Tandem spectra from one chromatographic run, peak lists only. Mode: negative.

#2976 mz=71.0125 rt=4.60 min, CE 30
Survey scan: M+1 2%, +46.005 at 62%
71.0125=100.00
68.9968=4.08
53.0020=11.76

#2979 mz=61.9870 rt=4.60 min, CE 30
61.9870=100.00

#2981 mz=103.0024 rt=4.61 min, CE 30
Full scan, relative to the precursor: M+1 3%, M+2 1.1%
103.0022=5.28
99.1218=1.06
88.5611=1.06
59.0125=100.00

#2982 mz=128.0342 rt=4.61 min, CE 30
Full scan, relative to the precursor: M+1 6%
128.0342=100.00
82.0286=1.42

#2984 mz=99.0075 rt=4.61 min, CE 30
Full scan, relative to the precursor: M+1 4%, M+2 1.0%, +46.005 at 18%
99.0076=11.72
71.0125=100.00
53.0019=1.99

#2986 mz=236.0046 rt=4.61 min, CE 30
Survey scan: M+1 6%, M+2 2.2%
173.0087=1.11
142.9976=10.59
61.9870=100.00

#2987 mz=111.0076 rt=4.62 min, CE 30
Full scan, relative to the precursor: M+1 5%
111.0076=16.74
83.0126=100.00
71.0123=1.02
55.0176=23.80

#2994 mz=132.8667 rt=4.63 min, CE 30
132.8668=100.00
115.0028=0.92
75.0074=4.05
72.9917=3.82
71.0125=0.75

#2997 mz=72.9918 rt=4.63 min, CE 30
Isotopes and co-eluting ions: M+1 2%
72.9918=100.00
65.8606=3.77
63.9558=3.57

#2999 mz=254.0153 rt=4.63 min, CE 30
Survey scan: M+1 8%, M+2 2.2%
61.9870=100.00

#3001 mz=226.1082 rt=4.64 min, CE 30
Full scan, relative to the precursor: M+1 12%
226.1084=98.29
182.1180=90.09
180.1025=17.25
154.1228=100.00
83.0126=2.91
72.0442=4.39
57.0333=1.20

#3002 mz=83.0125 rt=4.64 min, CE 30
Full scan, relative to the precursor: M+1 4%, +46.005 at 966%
83.0126=100.00
56.9618=3.75
55.0176=71.14

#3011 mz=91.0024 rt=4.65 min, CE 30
73.6016=100.00

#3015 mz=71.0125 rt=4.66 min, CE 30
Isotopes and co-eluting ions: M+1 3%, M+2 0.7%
71.0125=100.00
68.9968=3.59
53.0019=12.24

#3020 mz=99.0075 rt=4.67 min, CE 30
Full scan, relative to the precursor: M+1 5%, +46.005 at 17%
99.0076=9.31
71.0125=100.00
68.9970=1.41
53.0020=3.75

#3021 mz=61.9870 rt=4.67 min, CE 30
61.9870=100.00

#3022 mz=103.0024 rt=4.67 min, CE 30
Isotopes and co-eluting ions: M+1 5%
103.0024=6.33
59.0125=100.00

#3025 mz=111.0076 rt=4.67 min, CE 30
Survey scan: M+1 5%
111.0075=19.21
83.0126=100.00
55.0176=31.25

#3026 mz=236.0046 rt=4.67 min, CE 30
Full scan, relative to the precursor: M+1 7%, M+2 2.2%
173.0085=1.41
142.9975=10.17
61.9870=100.00

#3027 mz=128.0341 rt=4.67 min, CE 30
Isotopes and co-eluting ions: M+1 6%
128.0342=100.00
106.0022=1.03
92.9534=1.02
84.0450=1.05
82.0286=2.05

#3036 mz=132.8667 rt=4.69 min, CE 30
132.8668=100.00
115.0025=1.03
75.0075=1.14
72.9917=3.07
71.0124=0.70

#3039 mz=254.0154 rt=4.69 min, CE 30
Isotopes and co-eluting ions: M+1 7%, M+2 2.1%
214.2075=1.88
61.9870=100.00

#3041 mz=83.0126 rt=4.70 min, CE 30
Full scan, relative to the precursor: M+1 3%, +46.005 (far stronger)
83.0126=100.00
71.0125=2.91
70.9623=1.58
55.0176=81.10

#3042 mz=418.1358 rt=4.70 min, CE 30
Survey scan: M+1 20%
226.1083=100.00
182.1179=20.12
180.1019=3.57
154.1227=9.88

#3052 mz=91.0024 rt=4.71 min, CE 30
80.8997=83.55
69.8810=76.79
60.0507=100.00
60.0285=77.66
59.9143=86.82
52.0669=86.35
50.9592=85.35

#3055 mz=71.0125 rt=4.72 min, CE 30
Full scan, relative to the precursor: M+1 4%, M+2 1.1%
71.0125=100.00
68.9969=4.26
53.0019=11.09

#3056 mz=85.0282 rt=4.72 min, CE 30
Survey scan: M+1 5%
85.0282=30.18
77.0661=6.92
57.0333=72.80
55.0176=100.00

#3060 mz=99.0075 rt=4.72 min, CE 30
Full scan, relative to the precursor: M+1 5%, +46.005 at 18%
99.0077=11.60
73.2560=1.21
71.0125=100.00
64.4868=1.02
63.3218=1.08
53.0019=6.07
51.8182=1.20

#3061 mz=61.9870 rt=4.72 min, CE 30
61.9870=100.00

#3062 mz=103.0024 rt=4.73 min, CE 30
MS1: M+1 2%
103.0024=7.04
59.0125=100.00

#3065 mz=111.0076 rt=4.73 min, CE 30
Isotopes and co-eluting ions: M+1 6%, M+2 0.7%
111.0075=18.58
83.0126=100.00
71.0125=1.09
55.0176=27.91

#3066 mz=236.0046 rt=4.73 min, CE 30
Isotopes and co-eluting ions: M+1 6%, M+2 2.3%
173.0088=1.14
142.9977=10.45
61.9870=100.00

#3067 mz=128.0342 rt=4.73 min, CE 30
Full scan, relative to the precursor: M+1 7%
128.0342=100.00
82.0284=1.48

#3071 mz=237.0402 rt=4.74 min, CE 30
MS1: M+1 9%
237.0403=100.00
222.0167=15.04
216.8191=1.20
193.0500=25.93
178.0264=68.90
149.0599=25.51
139.0392=2.31
137.0235=7.37
134.0362=59.33
121.0285=1.30
61.9870=12.90

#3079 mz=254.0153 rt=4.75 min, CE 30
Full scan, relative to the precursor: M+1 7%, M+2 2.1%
214.1954=1.48
61.9870=100.00

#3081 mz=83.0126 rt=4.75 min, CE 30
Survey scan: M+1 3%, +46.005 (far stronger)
83.0126=100.00
71.0122=3.99
70.8803=3.40
55.0176=72.71

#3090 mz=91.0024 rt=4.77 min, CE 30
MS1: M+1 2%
87.3977=87.45
74.7868=85.84
72.6664=100.00
70.3801=88.04

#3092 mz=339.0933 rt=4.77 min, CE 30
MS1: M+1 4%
147.0653=100.00
103.0388=4.31
101.0233=1.74
85.0282=1.62

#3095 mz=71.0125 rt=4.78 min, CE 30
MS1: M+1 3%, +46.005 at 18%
71.0125=100.00
68.9969=3.94
53.0019=12.15

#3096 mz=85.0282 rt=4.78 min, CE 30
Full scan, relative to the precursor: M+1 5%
85.0284=60.94
57.0333=65.72
55.0176=100.00

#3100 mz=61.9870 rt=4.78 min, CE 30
61.9870=100.00

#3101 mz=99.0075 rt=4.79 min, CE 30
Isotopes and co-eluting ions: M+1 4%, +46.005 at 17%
99.0075=8.64
71.0125=100.00
68.9969=1.72
53.0020=2.07

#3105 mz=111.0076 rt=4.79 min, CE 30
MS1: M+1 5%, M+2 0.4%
111.0075=17.26
105.9384=1.12
83.0126=100.00
55.0176=27.08

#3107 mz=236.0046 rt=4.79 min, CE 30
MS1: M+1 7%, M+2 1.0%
173.0082=1.57
142.9976=10.62
61.9870=100.00

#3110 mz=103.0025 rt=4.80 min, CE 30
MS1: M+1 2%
103.0027=5.16
59.0125=100.00

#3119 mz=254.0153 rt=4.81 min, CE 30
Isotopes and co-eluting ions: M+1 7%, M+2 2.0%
142.9973=1.12
61.9870=100.00

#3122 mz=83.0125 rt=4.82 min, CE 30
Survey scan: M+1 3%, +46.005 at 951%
83.0126=100.00
80.5288=3.67
76.3697=3.91
69.7921=4.10
66.2673=4.06
55.0176=74.37
52.3379=4.11

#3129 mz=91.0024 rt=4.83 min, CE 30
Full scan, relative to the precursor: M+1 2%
84.7941=91.46
82.4414=91.16
58.8998=100.00

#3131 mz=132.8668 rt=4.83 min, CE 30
132.8668=100.00
115.0026=1.75
75.0075=3.21
72.9917=3.09
71.0124=0.81

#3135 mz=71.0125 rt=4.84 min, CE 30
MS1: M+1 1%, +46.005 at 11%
71.0125=100.00
68.9970=3.51
53.0020=10.69

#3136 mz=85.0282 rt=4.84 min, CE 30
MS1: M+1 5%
85.0284=50.10
74.4350=11.62
69.6991=11.00
59.4150=10.47
57.5775=9.40
57.0334=77.25
55.0175=100.00
50.3596=14.64

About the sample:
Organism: Arabidopsis thaliana
Instrument: Thermo Q Exactive HF hybrid Orbitrap
Method: HILIC amide, negative mode
Material: plant tissue
Project: Arabidopsis Nit1 knockout metabolomics
